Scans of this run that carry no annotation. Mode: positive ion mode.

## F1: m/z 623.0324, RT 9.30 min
Mass	relative abundance
269.934	52
287.946	58
289.940	46
291.936	43
331.953	131
351.958	95
353.958	47
391.976	48
393.970	223
395.966	48
413.977	108
415.974	136
455.986	201
457.985	77
475.993	250
477.990	379
540.006	1000
541.009	106
558.018	319
623.033	924

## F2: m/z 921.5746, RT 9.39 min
Mass	relative abundance
533.254	73
565.246	84
566.242	51
583.250	142
591.253	81
592.259	73
593.265	148
594.249	56
605.238	52
606.241	54
607.250	53
609.281	77
625.266	1000
626.267	382
627.269	97
641.256	51
642.268	112
643.276	500
644.280	194
883.542	72
884.532	57
901.543	86
902.551	77
903.563	96
904.581	55
917.559	52
919.562	194
921.566	159

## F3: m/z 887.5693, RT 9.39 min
Mass	relative abundance
133.098	44
515.245	49
531.235	92
547.232	296
548.239	197
549.242	119
559.239	88
560.229	46
591.260	759
592.270	314
593.260	127
607.255	1000
608.265	568
609.267	478
610.282	105
611.301	60
869.567	82
870.563	68
885.566	49
887.577	137

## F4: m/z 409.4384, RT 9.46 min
Mass	relative abundance
95.082	230
97.097	181
107.080	96
109.099	150
111.113	152
119.081	100
123.112	151
131.078	84
133.102	112
134.098	74
135.113	134
137.131	497
145.096	59
147.115	103
149.131	65
162.129	59
163.150	88
177.165	71
187.146	61
189.156	60
203.180	92
205.193	108
215.172	76
216.176	58
217.194	158
368.386	1000
369.391	214
370.384	78

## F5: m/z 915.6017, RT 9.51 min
Mass	relative abundance
313.272	62
519.242	52
520.250	86
533.253	52
547.238	34
548.277	45
551.262	41
552.266	57
552.509	55
579.221	128
591.261	85
592.264	94
593.275	124
594.281	44
605.237	60
607.267	48
621.241	36
623.249	44
638.239	68
639.252	169
640.242	48
659.361	144
660.362	40
759.420	83
801.461	53
829.496	46
899.537	39
915.602	1000

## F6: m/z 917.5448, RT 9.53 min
Mass	relative abundance
520.239	296
533.248	150
548.277	220
551.264	179
552.259	114
575.264	132
579.220	683
580.221	253
591.259	110
592.263	267
593.277	531
594.276	223
607.240	104
621.244	254
622.237	176
623.251	129
638.234	224
639.245	1000
640.243	260
641.257	169
789.423	107
801.459	249
802.465	187
803.456	140
899.539	143
901.556	138
915.608	574
917.550	342

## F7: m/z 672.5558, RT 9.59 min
Mass	relative abundance
111.041	56
165.089	1000
166.092	101
177.088	48
181.120	296
191.105	42
203.104	84
217.121	78
427.355	85
429.369	62

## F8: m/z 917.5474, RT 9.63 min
Mass	relative abundance
492.248	123
520.245	248
551.263	348
552.271	191
575.262	134
579.226	939
580.236	142
581.218	124
592.269	278
593.271	307
594.271	151
606.286	140
607.218	142
607.254	153
621.232	106
623.244	194
638.237	226
639.245	939
640.253	357
641.220	138
641.255	107
646.324	131
745.362	1000
746.358	402
748.372	102
885.522	97
901.545	152
917.538	876

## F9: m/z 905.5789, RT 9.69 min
Mass	relative abundance
567.261	408
568.264	120
569.211	47
593.278	73
626.275	342
627.281	948
628.287	323
629.224	40
629.290	83
631.261	71
632.255	46
885.546	39
903.562	66
905.580	1000

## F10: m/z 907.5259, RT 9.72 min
Mass	relative abundance
520.226	45
541.207	69
542.210	70
569.201	1000
570.205	442
571.207	265
572.204	84
581.214	64
594.275	44
596.192	53
597.200	195
598.195	129
599.227	41
601.227	87
602.224	59
628.219	228
629.223	756
630.223	321
631.245	309
632.254	87
886.546	49
903.555	61
904.570	65
905.585	45

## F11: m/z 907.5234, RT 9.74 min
Mass	relative abundance
519.256	68
521.237	82
533.259	127
543.194	66
553.223	79
555.232	89
569.204	1000
570.208	330
571.214	135
581.219	134
594.277	271
595.267	146
597.199	259
598.203	112
601.226	92
627.272	145
628.218	272
629.222	576
630.228	202
631.249	382
632.252	156
871.536	99
885.543	84
886.553	136
903.561	151
904.563	208
905.565	78
907.527	75

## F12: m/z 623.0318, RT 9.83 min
Mass	relative abundance
204.972	51
269.934	42
287.943	71
289.940	86
311.948	56
329.955	65
331.953	85
351.958	136
353.957	88
354.936	47
373.958	56
393.968	209
411.983	56
413.973	171
415.969	175
455.987	175
457.978	44
475.995	268
477.989	334
540.004	1000
541.010	96
558.014	377
559.020	42
623.034	883

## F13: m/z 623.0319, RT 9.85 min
Mass	relative abundance
243.937	39
246.981	38
247.934	41
267.941	62
269.938	54
274.928	43
287.951	57
289.940	111
290.001	51
291.940	38
311.947	69
331.953	171
333.951	75
351.958	64
373.963	38
393.970	258
405.376	79
411.973	47
413.974	154
415.969	179
455.989	120
475.996	172
477.988	388
540.006	807
541.003	165
558.017	279
559.031	50
623.028	1000

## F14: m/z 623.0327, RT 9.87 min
Mass	relative abundance
204.970	122
247.933	58
274.923	48
287.949	91
289.944	85
309.945	52
331.955	125
333.948	48
349.964	74
351.957	88
353.950	59
373.965	78
393.968	220
413.974	245
415.971	206
416.952	63
455.989	178
457.981	62
475.996	264
477.987	386
478.984	48
540.008	1000
541.016	113
541.991	50
558.016	318
559.018	87
602.019	77
623.036	833

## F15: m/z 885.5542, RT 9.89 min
Mass	relative abundance
533.256	541
534.258	281
535.258	48
591.265	78
592.266	479
593.277	1000
594.278	359
595.272	68
608.259	97
609.268	314
610.275	82
867.544	277
868.548	239
869.551	58
885.554	429

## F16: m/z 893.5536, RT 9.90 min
Mass	relative abundance
539.242	1000
540.245	363
541.241	53
615.254	150
616.260	53
893.559	146

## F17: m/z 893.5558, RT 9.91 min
Mass	relative abundance
539.241	1000
540.244	381
541.238	66
615.257	145
616.259	73
893.557	97

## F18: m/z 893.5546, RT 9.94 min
Mass	relative abundance
539.240	1000
540.243	387
541.245	58
615.255	173
616.263	70
893.556	153

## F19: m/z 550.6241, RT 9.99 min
Mass	relative abundance
109.100	111
135.077	56
137.130	38
143.082	44
147.114	52
187.111	47
197.133	61
226.172	42
298.344	65
489.296	42
550.627	1000

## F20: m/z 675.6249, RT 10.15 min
Mass	relative abundance
111.111	45
133.095	41
139.105	39
145.100	40
153.095	55
173.098	39
185.014	39
185.127	59
243.209	39
265.252	72
273.240	45
280.265	40
296.151	44
326.265	71
348.296	51
546.417	42
575.504	53
652.126	45
672.608	41
673.578	59
675.621	1000

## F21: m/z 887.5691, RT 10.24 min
Mass	relative abundance
248.159	44
323.051	42
353.274	64
533.255	610
534.260	228
591.258	42
592.267	291
593.274	1000
594.278	561
608.255	80
609.242	46
609.287	66
610.275	68
613.482	201
614.478	109
839.499	49
885.532	56
887.573	841

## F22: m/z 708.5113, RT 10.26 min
Mass	relative abundance
439.201	148
495.265	843
496.267	316
497.268	44
551.328	1000
552.331	293
553.334	77
607.391	736
608.392	418
609.405	71
663.452	429
664.457	217
665.468	64

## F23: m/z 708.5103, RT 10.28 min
Mass	relative abundance
439.202	194
440.205	55
495.265	985
496.268	310
497.270	51
551.327	1000
552.330	342
553.334	66
607.390	762
608.394	301
609.398	65
663.453	468
664.457	208
665.461	52

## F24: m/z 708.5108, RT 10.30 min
Mass	relative abundance
439.203	201
440.206	50
495.265	1000
496.268	281
497.273	55
551.328	994
552.331	330
553.333	65
607.391	760
608.394	301
609.398	60
663.453	457
664.456	196
665.460	43

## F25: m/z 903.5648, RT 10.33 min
Mass	relative abundance
520.237	69
592.268	100
593.277	87
594.274	62
625.261	96
674.305	46
675.321	1000
676.321	402
677.327	80
885.550	44
903.569	517

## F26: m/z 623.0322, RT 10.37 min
Mass	relative abundance
133.098	63
185.029	64
247.931	55
268.980	61
269.937	65
274.933	89
289.920	73
331.954	115
333.946	89
351.958	94
352.948	71
353.959	84
393.970	279
394.969	68
395.958	74
413.974	168
415.975	98
416.955	83
455.985	205
457.982	96
475.993	202
477.985	374
478.990	107
494.004	82
540.005	958
541.008	143
558.012	368
623.033	1000

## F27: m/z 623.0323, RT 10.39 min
Mass	relative abundance
247.936	43
266.925	45
269.935	43
274.931	53
285.951	58
289.940	90
310.993	45
331.951	69
333.952	68
349.970	55
351.955	130
353.956	80
373.962	43
393.968	184
394.965	105
413.986	132
415.974	250
455.985	178
457.977	69
475.991	251
476.991	48
477.982	292
497.996	43
540.006	1000
541.004	125
558.020	220
621.417	53
623.032	887

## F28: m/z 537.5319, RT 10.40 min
Mass	relative abundance
254.245	42
281.294	146
282.277	1000
283.280	203
299.304	123

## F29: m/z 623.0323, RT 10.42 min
Mass	relative abundance
245.934	57
272.933	51
274.931	55
287.949	57
289.942	89
290.924	63
309.946	48
329.967	51
331.956	107
336.952	50
351.963	82
391.975	83
393.972	190
411.982	69
413.976	120
415.973	68
431.988	53
455.983	144
475.993	101
477.988	334
478.979	45
540.006	1000
541.006	96
558.020	290
623.030	708

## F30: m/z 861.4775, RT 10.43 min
Mass	relative abundance
150.139	62
249.016	46
270.984	46
275.201	56
288.183	59
315.153	52
445.380	61
470.288	49
583.256	144
591.267	56
605.235	210
606.225	46
625.251	47
861.476	1000

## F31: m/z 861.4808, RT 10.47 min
Mass	relative abundance
121.099	64
123.117	76
124.082	65
161.125	95
218.113	74
230.990	47
243.049	50
288.997	74
329.024	59
395.228	72
503.230	72
531.332	62
565.233	73
583.260	150
605.234	133
606.246	106
632.614	56
825.711	59
861.486	1000

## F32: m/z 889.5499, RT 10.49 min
Mass	relative abundance
303.139	42
531.231	47
533.254	69
539.238	349
549.235	114
551.230	595
552.228	232
553.241	67
591.258	88
592.266	98
593.273	446
594.277	268
595.287	74
609.264	158
610.247	279
611.249	1000
612.252	345
614.480	74
615.258	140
616.268	54
659.439	41
841.527	58
887.486	104
887.564	170
889.541	535

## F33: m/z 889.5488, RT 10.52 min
Mass	relative abundance
95.078	50
460.228	51
533.249	143
539.242	1000
540.251	135
550.255	67
551.230	306
552.241	56
575.264	69
583.235	57
591.258	107
592.265	155
593.274	431
594.278	298
595.286	101
609.268	215
610.266	85
611.246	207
611.302	79
612.259	174
613.476	53
615.261	130
720.650	56
870.560	54
871.557	75
885.579	66
887.560	205
889.550	222

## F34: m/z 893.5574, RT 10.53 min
Mass	relative abundance
539.239	1000
540.246	420
541.245	81
615.258	249
616.252	160
617.270	42
893.556	300

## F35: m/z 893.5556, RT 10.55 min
Mass	relative abundance
539.241	1000
540.242	256
541.250	55
583.230	55
615.256	341
616.262	104
893.547	231

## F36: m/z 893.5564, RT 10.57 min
Mass	relative abundance
539.240	1000
540.244	395
541.249	58
615.257	314
616.260	132
893.556	225

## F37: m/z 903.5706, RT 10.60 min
Mass	relative abundance
503.243	121
520.258	131
521.254	136
531.240	220
532.253	76
559.235	134
563.266	208
564.266	190
565.283	73
575.267	77
591.256	1000
592.266	471
593.272	245
605.255	108
606.282	298
607.281	135
608.250	87
609.270	127
622.295	173
623.288	501
624.289	262
625.293	86
626.228	89
869.546	76
885.542	203
886.540	76
901.584	320
903.562	550

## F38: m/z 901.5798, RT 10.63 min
Mass	relative abundance
335.253	64
484.226	94
516.254	63
519.243	84
531.230	76
533.250	102
548.225	69
549.243	62
559.225	187
560.238	99
563.262	211
564.262	137
576.266	105
590.268	80
591.259	1000
592.267	233
593.264	152
607.245	116
608.253	62
609.265	62
622.259	126
623.290	425
624.279	219
625.279	179
869.555	148
883.543	175
884.550	95
901.567	621

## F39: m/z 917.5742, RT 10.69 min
Mass	relative abundance
476.254	137
492.258	83
503.242	183
531.236	167
532.232	82
547.259	76
552.270	122
559.234	100
560.260	85
565.240	320
579.267	338
580.265	182
591.261	1000
592.260	462
594.275	90
606.251	94
607.256	221
609.277	118
638.253	82
639.279	748
640.295	314
641.288	96
677.298	222
678.297	128
799.577	83
885.542	75
902.557	89
917.578	438

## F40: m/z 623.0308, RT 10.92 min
Mass	relative abundance
101.068	65
125.987	99
225.036	58
265.935	59
270.003	74
287.941	90
289.937	63
290.931	72
291.948	60
331.952	115
349.965	98
352.011	62
353.955	65
373.967	145
393.960	255
398.956	79
413.972	171
415.969	107
455.987	112
475.994	304
477.982	404
538.000	92
540.009	1000
540.991	81
558.013	340
621.404	66
621.507	78
623.034	746

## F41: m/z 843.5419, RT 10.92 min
Mass	relative abundance
133.104	45
152.145	44
247.058	47
247.085	52
280.224	49
354.272	49
491.214	48
503.237	699
504.241	241
505.249	58
521.243	170
523.253	48
564.691	42
565.243	1000
566.246	305
614.488	49
615.484	54
708.559	49

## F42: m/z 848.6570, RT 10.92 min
Mass	relative abundance
201.171	57
202.048	61
242.913	37
265.252	37
335.193	36
503.232	53
504.252	45
524.264	40
565.252	72
572.244	40
848.665	1000

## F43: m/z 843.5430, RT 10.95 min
Mass	relative abundance
477.258	45
503.242	624
504.242	281
505.245	65
521.262	80
565.243	1000
566.250	372
567.239	63
616.500	52

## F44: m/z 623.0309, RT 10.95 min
Mass	relative abundance
102.983	63
168.056	70
176.124	104
186.964	65
232.920	65
287.942	77
290.923	146
309.947	85
349.962	97
351.958	97
353.014	68
353.949	72
371.962	60
391.970	77
393.967	356
413.974	75
415.976	103
455.990	133
457.982	80
458.979	106
475.998	298
477.987	328
540.009	1000
541.004	112
558.021	218
595.443	63
621.409	81
623.035	822

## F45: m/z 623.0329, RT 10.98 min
Mass	relative abundance
167.996	70
183.954	69
204.970	109
208.957	78
248.915	103
269.938	85
291.943	88
311.945	88
329.954	79
331.000	73
331.951	133
351.955	93
354.932	89
393.968	248
395.961	74
413.980	88
415.972	183
416.953	73
455.986	136
475.992	225
477.988	528
478.952	72
479.004	101
493.995	71
540.009	1000
541.012	82
558.017	419
623.036	862

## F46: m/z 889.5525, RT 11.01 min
Mass	relative abundance
173.079	70
190.900	78
213.156	46
395.367	45
462.203	62
531.218	55
533.215	286
534.219	78
550.224	114
551.221	78
561.216	112
562.211	105
574.481	47
592.237	53
592.266	76
593.238	1000
594.247	384
595.239	87
610.249	72
611.247	562
612.247	187
613.247	48
869.565	106
870.578	50
871.512	74
886.580	66
887.564	164
889.565	159

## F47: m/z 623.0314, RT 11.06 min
Mass	relative abundance
189.128	58
189.160	90
191.955	71
219.096	72
269.936	69
274.932	101
283.144	72
288.924	76
290.922	72
308.937	61
331.954	183
352.935	61
393.968	222
395.959	71
411.988	84
413.978	199
415.969	58
455.993	262
457.998	59
475.988	147
477.987	285
478.974	66
540.008	767
541.005	160
558.011	223
559.021	108
621.422	66
623.036	1000

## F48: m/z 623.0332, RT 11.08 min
Mass	relative abundance
125.991	73
144.104	71
165.942	76
167.999	133
208.968	121
227.989	71
274.924	94
289.942	114
291.948	93
308.947	115
309.945	89
330.016	72
332.931	103
333.954	107
351.961	126
352.975	92
393.964	328
413.981	156
415.975	247
455.992	298
457.982	150
475.992	360
477.987	348
494.002	82
540.011	1000
558.022	264
621.430	81
623.033	824

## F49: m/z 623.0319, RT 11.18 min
Mass	relative abundance
127.110	70
167.053	123
206.969	112
210.922	75
227.979	65
239.097	67
247.935	80
259.140	79
269.934	65
287.944	85
292.919	132
311.957	97
331.950	70
334.950	89
338.329	72
353.950	111
393.969	138
413.979	285
415.973	177
455.993	195
475.990	148
477.993	581
540.009	780
541.005	130
558.013	142
559.017	68
621.430	128
623.027	1000

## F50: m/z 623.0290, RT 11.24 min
Mass	relative abundance
205.947	79
213.175	87
225.992	75
245.937	127
289.936	77
303.968	77
311.945	86
329.969	70
331.944	152
349.962	80
351.955	185
352.942	112
391.977	102
393.966	212
395.961	74
413.976	144
415.967	96
455.978	191
457.975	197
475.985	88
477.988	383
520.004	89
540.008	1000
540.993	88
558.022	329
620.358	69
621.417	133
623.032	924

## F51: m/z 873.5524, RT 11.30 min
Mass	relative abundance
533.256	43
534.265	46
535.230	678
536.233	126
537.232	47
592.268	50
593.282	82
594.252	325
595.256	1000
596.261	416
597.268	74
871.562	62
873.559	534

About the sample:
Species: Atta texana
Mass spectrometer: maXis
Material: fungus garden
Method: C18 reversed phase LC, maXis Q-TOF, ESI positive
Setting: fungus garden layer A
Extract: dichloromethane-methanol (2:1)
Data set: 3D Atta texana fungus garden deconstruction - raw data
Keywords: Atta texana, Fungus-growing Atta texana
